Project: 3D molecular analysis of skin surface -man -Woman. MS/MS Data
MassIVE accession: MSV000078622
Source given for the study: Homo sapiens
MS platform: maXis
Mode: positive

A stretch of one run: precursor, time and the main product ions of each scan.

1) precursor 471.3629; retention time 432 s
469.3705 = 33
469.3145 = 12
469.1944 = 47
467.4801 = 20
466.3623 = 31
407.2156 = 33
391.2862 = 57
381.2368 = 47
373.1222 = 62
369.9391 = 32
367.2817 = 52
335.9452 = 41
311.2850 = 49
285.9947 = 32
280.1467 = 43
273.0884 = 49
210.1093 = 67
168.8378 = 32
142.9368 = 100
142.9022 = 46

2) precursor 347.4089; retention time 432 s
345.2164 = 96
345.1508 = 79
345.0870 = 75
342.8766 = 55
304.2414 = 54
295.2030 = 37
288.1455 = 67
281.9113 = 49
195.9366 = 51
185.0088 = 40
151.1040 = 100
148.0471 = 72
127.1460 = 61

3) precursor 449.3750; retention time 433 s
447.2699 = 12
447.1900 = 6
387.3492 = 9
374.2689 = 8
371.3014 = 7
370.2970 = 35
369.2952 = 100
366.9416 = 6
365.1943 = 6
360.0944 = 8
358.9400 = 7
354.3596 = 5
353.2743 = 6
351.2838 = 6
349.3585 = 5
324.9867 = 7
323.2279 = 6
307.1395 = 7
290.9186 = 9
275.1641 = 7
272.9474 = 7
258.0903 = 7
223.1543 = 8
199.1471 = 7
173.0757 = 7
159.0090 = 8
156.9506 = 8
155.0966 = 12

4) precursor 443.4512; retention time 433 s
441.2988 = 73
441.2878 = 60
441.2652 = 100
429.0788 = 77
409.3469 = 90
399.2057 = 63
384.1838 = 62
380.9032 = 35
367.1055 = 83
360.0944 = 77
347.3155 = 88
342.0155 = 48
330.9536 = 17
327.1963 = 83
263.1880 = 60
261.9435 = 54
248.2170 = 73
228.8794 = 73
226.0437 = 71
219.9824 = 71
217.1029 = 46
215.1431 = 63
175.1050 = 77

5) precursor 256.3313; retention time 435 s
234.2780 = 100
227.9653 = 76
214.0153 = 33
213.9658 = 83
209.9655 = 63
204.1736 = 13
191.0741 = 54
186.9982 = 100

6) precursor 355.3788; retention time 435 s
353.2642 = 18
339.3455 = 18
338.3402 = 100
333.2997 = 11
330.3025 = 9
323.3175 = 9
322.3522 = 11
321.3169 = 17
314.3189 = 11
313.2821 = 12
297.2960 = 14
295.3061 = 11
285.3495 = 9
275.0157 = 10
268.2737 = 11
261.1231 = 12
255.2567 = 9
242.1421 = 9
240.2418 = 11
226.9582 = 11
222.1331 = 9
220.9279 = 9
205.1100 = 11
198.1938 = 10
179.1884 = 9
163.1424 = 9
149.1370 = 14
125.1306 = 9

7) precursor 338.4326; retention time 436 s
321.3154 = 100
304.3319 = 39
304.2972 = 26
303.3054 = 35
297.0763 = 39
296.2846 = 28
280.2735 = 18
247.0428 = 43
243.1741 = 15
235.2045 = 35
198.1824 = 38
156.1514 = 30
149.1338 = 27
140.1496 = 31
137.8835 = 24
128.1057 = 32
123.1178 = 37
114.0924 = 22
109.1008 = 38

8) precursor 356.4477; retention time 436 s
354.3180 = 9
340.3433 = 9
339.3463 = 31
338.3407 = 100
338.1957 = 12
332.3123 = 12
322.3178 = 12
321.3188 = 18
309.9354 = 10
296.2846 = 8
295.1965 = 10
295.0188 = 14
269.9250 = 8
254.2483 = 9
254.0500 = 14
235.1527 = 8
230.8159 = 9
192.8023 = 9
163.1478 = 10
149.1289 = 8
147.1191 = 12
139.1151 = 10
137.1345 = 10
135.1173 = 14
125.0994 = 11
111.1176 = 13
111.0631 = 9
97.0702 = 9

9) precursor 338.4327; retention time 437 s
321.3062 = 62
316.2936 = 22
303.3019 = 75
301.8760 = 70
265.2545 = 73
251.2353 = 53
240.2306 = 57
223.1989 = 63
193.0925 = 77
171.9650 = 10
149.1338 = 100

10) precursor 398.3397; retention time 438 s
396.3770 = 55
387.3608 = 51
381.1789 = 52
353.8466 = 72
343.2271 = 45
337.1208 = 69
311.1239 = 53
308.3751 = 52
273.1150 = 63
270.0688 = 75
268.1014 = 82
267.0855 = 66
266.0750 = 55
252.0654 = 52
250.0856 = 70
241.0966 = 49
240.1398 = 68
240.1015 = 85
239.0966 = 100
238.0509 = 48
220.0267 = 73
201.0892 = 58
198.0732 = 48
185.0605 = 58
149.0269 = 66
131.0820 = 44
110.0589 = 59
93.0337 = 61

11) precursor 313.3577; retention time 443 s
311.3694 = 18
311.2922 = 11
311.2220 = 13
311.1636 = 100
293.1488 = 7
288.9500 = 6
288.2570 = 11
261.1646 = 13
257.2469 = 14
255.1037 = 13
230.8218 = 15
178.0607 = 22
167.0536 = 7
162.1019 = 21
161.1016 = 15
161.0675 = 20
155.1931 = 4
150.0706 = 16
140.8948 = 14
139.1479 = 16
135.0617 = 22
135.0430 = 15
125.0948 = 15
117.0698 = 12
107.8595 = 16
107.0489 = 15

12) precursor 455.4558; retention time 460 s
453.3498 = 79
453.2976 = 92
453.2651 = 75
449.8531 = 36
438.4354 = 64
435.3828 = 58
424.2908 = 87
423.7887 = 72
420.7531 = 100
419.2444 = 72
413.2615 = 66
411.9192 = 53
407.0194 = 68
389.1800 = 51
381.0935 = 62
371.1537 = 91
358.8646 = 79
346.7935 = 62
337.2999 = 25
337.2013 = 75
317.9022 = 75
312.7158 = 72
301.2057 = 43
293.2206 = 60
246.9741 = 91
200.9482 = 74
188.1289 = 72
107.0572 = 83

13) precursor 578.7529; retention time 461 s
574.5081 = 75
567.5807 = 66
567.1636 = 56
560.3232 = 61
558.6149 = 56
556.3083 = 59
552.9532 = 44
551.4618 = 61
546.0691 = 52
545.8297 = 100
545.5688 = 61
451.8937 = 53
325.7583 = 59
323.1385 = 45

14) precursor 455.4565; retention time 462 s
453.3266 = 100
452.7948 = 47
452.3207 = 46
423.2830 = 70
415.3058 = 38
413.2567 = 54
411.9472 = 45
389.8474 = 37
388.8345 = 57
387.2863 = 66
355.4314 = 43
345.2610 = 20
342.0448 = 17
337.0988 = 34
320.0413 = 46
318.9281 = 18
282.7872 = 8
236.1727 = 34
123.1133 = 49

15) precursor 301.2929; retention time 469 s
299.2198 = 31
282.1385 = 17
259.2449 = 29
258.2490 = 100
257.2355 = 30
257.0396 = 23
246.9989 = 13
242.2038 = 23
240.2384 = 29
233.1158 = 16
229.0358 = 32
220.2096 = 20
171.0295 = 27
132.1136 = 26
123.0802 = 23
117.0913 = 24

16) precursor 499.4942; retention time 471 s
497.3864 = 51
496.2910 = 40
482.2958 = 32
464.2899 = 58
459.2319 = 68
457.3238 = 50
443.3233 = 57
432.2168 = 36
432.1671 = 57
422.2768 = 39
414.6656 = 36
389.1761 = 56
388.8447 = 57
381.7036 = 49
362.9279 = 36
320.8678 = 44
287.2583 = 58
239.1358 = 65
231.2666 = 7
226.9490 = 100
176.0251 = 43
90.1207 = 75
81.9188 = 7

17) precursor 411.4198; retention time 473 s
409.4156 = 53
409.1942 = 28
409.1096 = 64
393.1035 = 64
390.0836 = 70
369.1863 = 47
365.3238 = 55
353.2908 = 83
351.8026 = 66
308.7563 = 77
272.1264 = 83
241.9905 = 100
216.9213 = 32

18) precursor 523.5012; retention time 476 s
521.3425 = 100
504.3160 = 57
503.9273 = 71
499.3018 = 52
482.6639 = 33
474.5287 = 33
413.2092 = 48
395.2213 = 72
388.8467 = 29
353.2675 = 34
353.2151 = 32
343.2463 = 66
338.9653 = 41
332.1752 = 56
312.0905 = 46
298.3491 = 44
288.1329 = 41
283.2599 = 27
216.0668 = 43
184.8877 = 49
147.8588 = 30

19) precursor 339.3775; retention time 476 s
332.9226 = 83
301.2098 = 73
297.1249 = 64
285.2828 = 73
278.1663 = 80
240.8593 = 86
161.1260 = 37
154.1493 = 100
149.0054 = 63
135.0020 = 47
129.0221 = 27

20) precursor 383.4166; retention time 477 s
381.2997 = 100
381.1913 = 12
375.8956 = 29
366.2641 = 50
338.3364 = 29
321.3175 = 36
291.1736 = 42
286.7733 = 44
277.1550 = 35
267.7789 = 38
226.9634 = 43
210.7651 = 15
149.8152 = 4

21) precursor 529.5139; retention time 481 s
527.4384 = 32
527.3013 = 68
526.4245 = 12
526.3240 = 9
526.2875 = 46
525.2155 = 100
523.5479 = 68
522.5331 = 50
509.3908 = 56
509.3369 = 53
491.3133 = 31
490.3127 = 38
488.3238 = 59
483.2451 = 37
465.2513 = 47
445.8200 = 51
418.3369 = 40
380.1779 = 41
346.7532 = 32
345.2728 = 67
331.1712 = 46
295.0466 = 64
233.8003 = 53
227.1282 = 54
217.1090 = 47
125.0929 = 95

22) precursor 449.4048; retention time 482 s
447.3120 = 33
447.2159 = 11
447.1613 = 12
446.2655 = 6
441.8129 = 12
415.2134 = 9
403.2790 = 14
403.0757 = 10
382.2990 = 40
381.8286 = 4
381.3402 = 14
381.2974 = 100
370.1927 = 8
365.1188 = 4
356.0063 = 16
347.2128 = 8
329.2433 = 12
296.8333 = 11
283.2631 = 14
243.9414 = 12
241.0105 = 9
238.2294 = 7
191.2284 = 13
77.0590 = 5

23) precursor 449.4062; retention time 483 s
447.3196 = 16
447.3035 = 21
427.7825 = 27
415.7693 = 14
406.9440 = 12
404.2193 = 16
403.2770 = 11
383.2960 = 12
383.0156 = 5
382.7391 = 10
382.2962 = 11
382.0155 = 5
381.2976 = 100
376.9111 = 5
353.2975 = 14
335.1992 = 8
290.8073 = 14
275.1119 = 17
226.9515 = 15
206.8294 = 10
169.0789 = 19

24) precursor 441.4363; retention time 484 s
439.3248 = 73
421.8118 = 77
393.3921 = 30
393.3527 = 56
385.8556 = 31
381.2907 = 100
375.1324 = 53
374.8666 = 60
373.8195 = 56
369.2596 = 46
345.0772 = 47
323.2506 = 54
317.0911 = 54
297.2588 = 76
295.0605 = 23
215.1757 = 54
211.0831 = 30
199.1757 = 20
187.1564 = 64
151.1503 = 23

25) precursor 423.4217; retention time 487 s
421.2017 = 84
419.7136 = 66
418.1660 = 48
405.1916 = 74
405.1195 = 32
386.2383 = 60
375.2516 = 56
367.1860 = 62
365.1985 = 64
355.2145 = 92
343.1981 = 86
280.9539 = 100
270.9724 = 66
226.9513 = 78
218.9216 = 62

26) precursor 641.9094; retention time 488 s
641.9135 = 41
640.0848 = 37
639.7403 = 36
639.5013 = 31
639.4068 = 100
638.8471 = 36
638.7717 = 39
636.0742 = 34
629.3777 = 46
623.3276 = 34
619.3902 = 35
615.8691 = 42
609.3980 = 41
606.8712 = 35
605.8934 = 31
602.5460 = 33
574.3277 = 76
554.4147 = 28
484.3129 = 40
459.3605 = 27
455.3310 = 33
312.3152 = 43
311.2858 = 34
265.9553 = 30
254.1360 = 31
211.1002 = 31
200.9541 = 31
135.0035 = 43

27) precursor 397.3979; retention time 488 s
395.2052 = 98
378.2948 = 80
361.2397 = 72
356.3517 = 48
354.9371 = 58
354.2964 = 72
350.9077 = 74
345.2284 = 80
333.0458 = 70
330.2485 = 82
323.3929 = 12
320.9038 = 64
285.8710 = 42
270.7727 = 52
248.0637 = 58
201.1685 = 62
200.1004 = 100
123.1224 = 94
121.0997 = 100
106.1084 = 60

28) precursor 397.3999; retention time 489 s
395.8780 = 71
395.2646 = 73
395.2290 = 90
379.3327 = 80
375.2670 = 65
362.1783 = 37
333.8524 = 57
329.2514 = 53
302.9352 = 20
238.9731 = 10
230.7831 = 82
230.1699 = 80
202.1603 = 20
125.9355 = 100
97.1057 = 82

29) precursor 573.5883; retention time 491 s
571.4266 = 100
571.3506 = 61
570.4381 = 53
570.3035 = 74
569.8491 = 50
568.4772 = 48
568.2448 = 47
552.3174 = 48
540.5320 = 56
539.3412 = 74
530.9760 = 44
529.4825 = 50
507.3626 = 62
484.2599 = 73
452.0166 = 73
437.2241 = 52
422.7923 = 58
418.9839 = 55
388.3004 = 71
377.2195 = 62
313.9909 = 67
275.8776 = 48
270.1900 = 61
235.7970 = 82
224.8816 = 64
200.9736 = 61
147.9868 = 47
133.0806 = 52

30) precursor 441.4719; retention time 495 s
439.3208 = 100
439.2336 = 42
438.8066 = 40
411.3786 = 39
400.7858 = 36
394.3195 = 29
385.0308 = 19
377.1191 = 48
374.9508 = 31
248.2673 = 27
243.1650 = 38
228.0916 = 12
226.9512 = 43
137.0601 = 52
